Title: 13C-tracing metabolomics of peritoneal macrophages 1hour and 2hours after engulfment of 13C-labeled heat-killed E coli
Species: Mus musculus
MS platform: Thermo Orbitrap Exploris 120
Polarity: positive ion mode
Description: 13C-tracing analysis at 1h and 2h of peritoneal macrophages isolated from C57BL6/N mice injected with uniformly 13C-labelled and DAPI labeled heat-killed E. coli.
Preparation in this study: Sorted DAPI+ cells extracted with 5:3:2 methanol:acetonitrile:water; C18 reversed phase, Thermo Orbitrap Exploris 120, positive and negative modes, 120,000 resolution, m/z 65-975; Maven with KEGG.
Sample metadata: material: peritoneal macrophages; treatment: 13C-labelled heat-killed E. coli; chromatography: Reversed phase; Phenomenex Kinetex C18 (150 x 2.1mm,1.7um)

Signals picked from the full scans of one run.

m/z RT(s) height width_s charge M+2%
586.439 167 6.2e4 8 - -
587.424 167 5.9e4 2 2 -
482.405 167 1.1e6 2 1 5
684.203 167 2.4e5 22 - -
361.234 167 1.3e5 2 - -
383.216 167 7.2e4 1 - -
156.113 167 5.2e4 14 - -
539.391 167 7.0e5 14 - -
487.361 167 3.9e5 2 1 -
540.405 167 1.1e5 11 - -
541.397 167 6.3e4 11 - -
443.334 167 4.3e5 2 1 -
165.113 167 3.3e5 2 - -
179.093 167 2.4e5 4 - -
534.446 167 2.2e5 11 - -
192.124 167 2.0e5 1 - -
169.145 167 1.9e5 2 - -
177.113 167 1.6e5 2 - -
178.109 167 1.4e5 2 - -
196.156 167 1.2e5 4 - -
565.411 167 8.8e4 2 - -
116.107 167 5.9e4 48 - -
182.140 167 5.6e4 4 - -
217.120 167 5.3e4 10 - -
210.171 167 5.1e4 3 - -
438.379 168 6.5e5 2 1 -
130.533 168 1.1e5 13 - -
327.196 168 6.7e4 9 - -
771.513 168 2.9e5 16 1 -
141.983 168 1.7e5 45 - -
685.204 168 1.6e5 19 - -
399.308 168 1.4e5 2 - -
793.495 168 6.8e4 12 - -
401.727 168 5.6e4 9 - -
134.350 168 5.4e4 14 - -
110.522 168 1.8e5 2 - -
543.398 168 1.3e5 2 2 -
83.170 168 1.3e5 13 - -
561.474 168 1.3e5 12 - -
120.026 168 7.5e4 8 - -
326.196 168 6.3e4 5 - -
535.439 168 6.1e4 10 - -
167.118 168 5.4e4 57 - -
207.018 168 2.4e5 42 - -
80.037 168 1.6e5 16 - -
112.520 168 1.4e5 4 - -
91.505 168 1.3e5 16 - -
256.263 169 1.0e6 2 1 -
553.369 169 4.7e5 11 - -
111.522 169 3.6e5 33 - -
109.023 169 1.5e5 8 - -
97.076 169 8.7e5 2 - -
560.471 169 3.3e5 12 - -
113.107 169 2.5e5 1 - -
74.060 169 2.3e5 9 - -
152.118 169 1.7e5 2 - -
534.435 169 1.6e5 12 - -
521.385 169 1.6e5 2 2 -
190.109 169 1.5e5 2 - -
537.374 169 1.4e5 6 - -
125.071 169 1.3e5 2 - -
115.087 169 1.2e5 6 - -
96.068 169 1.0e5 4 - -
142.134 169 1.0e5 6 - -
191.129 169 9.6e4 4 - -
333.300 169 8.6e4 2 - -
152.082 169 8.5e4 4 - -
810.503 169 8.2e4 16 - -
96.056 169 7.8e4 7 - -
523.862 169 7.8e4 1 - -
555.366 169 5.7e4 14 - -
121.064 169 5.6e4 4 - -
176.106 169 5.6e4 6 - -
108.068 169 5.5e4 8 - -
171.160 169 5.5e4 1 - -
139.123 169 5.5e4 16 - -
789.524 169 1.6e5 16 - -
355.282 169 1.6e5 2 1 -
175.098 169 1.5e5 2 - -
537.420 169 1.1e5 3 - -
208.156 169 1.1e5 6 - -
305.683 169 6.1e4 6 - -
229.120 169 5.9e4 1 - -
554.426 169 5.3e4 2 - -
499.372 170 2.1e5 2 2 -
517.420 170 1.2e5 11 - -
510.400 170 1.0e5 2 - -
501.849 170 9.5e4 2 2 -
83.282 170 5.1e4 14 - -
792.492 170 1.3e5 17 - -
114.017 170 6.4e4 19 - -
143.959 170 8.7e4 68 - -
90.507 170 3.1e5 20 - -
132.531 170 3.1e5 40 - -
477.358 170 2.4e5 2 2 -
133.530 170 5.3e4 26 - -
131.534 171 7.8e5 52 - -
479.836 171 1.3e5 2 - -
165.991 171 7.3e4 32 - -
112.087 171 5.2e5 2 - -
101.035 171 5.0e5 1 - -
123.079 171 3.7e5 3 - -
282.279 171 2.0e5 2 1 -
115.050 171 1.9e5 1 - -
455.345 171 1.8e5 2 2 -
82.053 171 1.5e5 67 - -
788.521 171 3.2e5 16 - -
169.145 171 2.2e5 2 - -
194.140 171 1.7e5 2 - -
457.823 171 1.5e5 2 2 -
88.076 171 1.4e5 38 - -
177.113 171 1.3e5 3 - -
132.035 171 8.2e4 24 - -
161.970 171 5.1e4 31 - -
228.008 172 5.7e4 43 - -
114.128 172 1.1e5 90 - -
209.013 172 1.1e5 29 - -
435.810 172 9.4e4 3 2 -
537.420 172 8.6e4 2 - -
770.510 173 6.0e5 17 - -
139.988 173 4.1e5 71 - -
554.372 173 1.6e5 11 - -
110.522 173 1.3e5 2 - -
226.012 173 1.2e5 66 - -
848.631 173 1.0e5 2 1 -
550.405 173 8.4e4 2 2 -
750.534 173 3.1e5 14 - -
804.605 173 1.7e5 2 - -
480.345 173 9.6e4 7 - -
770.569 173 9.5e4 35 - -
175.098 173 7.6e4 2 - -
232.182 173 7.0e4 1 - -
112.520 173 1.3e5 5 - -
127.106 173 6.3e4 5 - -
467.333 173 1.2e5 5 - -
760.576 174 2.5e5 2 - -
528.393 174 9.4e4 2 2 -
110.071 174 1.1e6 1 1 -
97.076 174 1.1e6 1 - -
87.092 174 1.1e6 1 - -
153.114 174 9.6e5 1 - -
112.087 174 8.9e5 1 - -
101.071 174 8.7e5 2 - -
111.092 174 7.9e5 1 1 -
165.113 174 5.7e5 2 - -
140.082 174 5.5e5 1 - -
122.071 174 5.4e5 1 - -
167.129 174 4.8e5 2 - -
138.103 174 4.1e5 2 - -
155.129 174 3.9e5 1 - -
123.079 174 3.9e5 2 - -
136.087 174 3.6e5 2 - -
99.092 174 3.5e5 1 - -
169.145 174 3.4e5 1 - -
113.107 174 3.2e5 2 - -
161.082 174 3.2e5 1 - -
179.129 174 2.9e5 2 - -
179.093 174 2.8e5 2 - -
194.140 174 2.6e5 2 - -
152.118 174 2.5e5 2 - -
181.145 174 2.5e5 1 - -
150.103 174 2.4e5 1 - -
140.118 174 2.3e5 3 - -
114.103 174 2.2e5 2 - -
208.156 174 2.0e5 1 - -
180.124 174 1.9e5 2 - -
129.066 174 1.9e5 2 - -
206.140 174 1.8e5 5 - -
154.134 174 1.7e5 2 - -
142.098 174 1.7e5 1 - -
125.107 174 1.7e5 2 - -
137.082 174 1.6e5 1 - -
202.109 174 1.5e5 2 - -
196.156 174 1.5e5 2 - -
103.087 174 1.5e5 2 - -
142.134 174 1.5e5 2 - -
101.108 174 1.3e5 2 - -
193.145 174 1.3e5 2 - -
176.093 174 1.3e5 2 - -
154.097 174 1.2e5 2 - -
188.093 174 1.2e5 1 - -
219.135 174 1.1e5 1 - -
195.160 174 1.0e5 2 - -
235.167 174 1.0e5 4 - -
183.160 174 9.2e4 2 - -
222.171 174 9.0e4 1 - -
210.171 174 8.7e4 2 - -
182.140 174 8.3e4 2 - -
218.140 174 8.3e4 2 - -
130.134 174 7.3e4 6 - -
123.092 174 6.6e4 2 - -
237.182 174 5.5e4 3 - -
134.071 174 5.5e4 5 - -
108.056 174 5.4e4 4 - -
139.123 174 5.2e4 15 - -
168.113 174 5.1e4 9 - -
144.113 174 5.0e4 2 - -
506.379 175 6.4e4 2 - -
114.092 175 5.2e4 27 - -
716.552 175 4.3e5 2 1 -
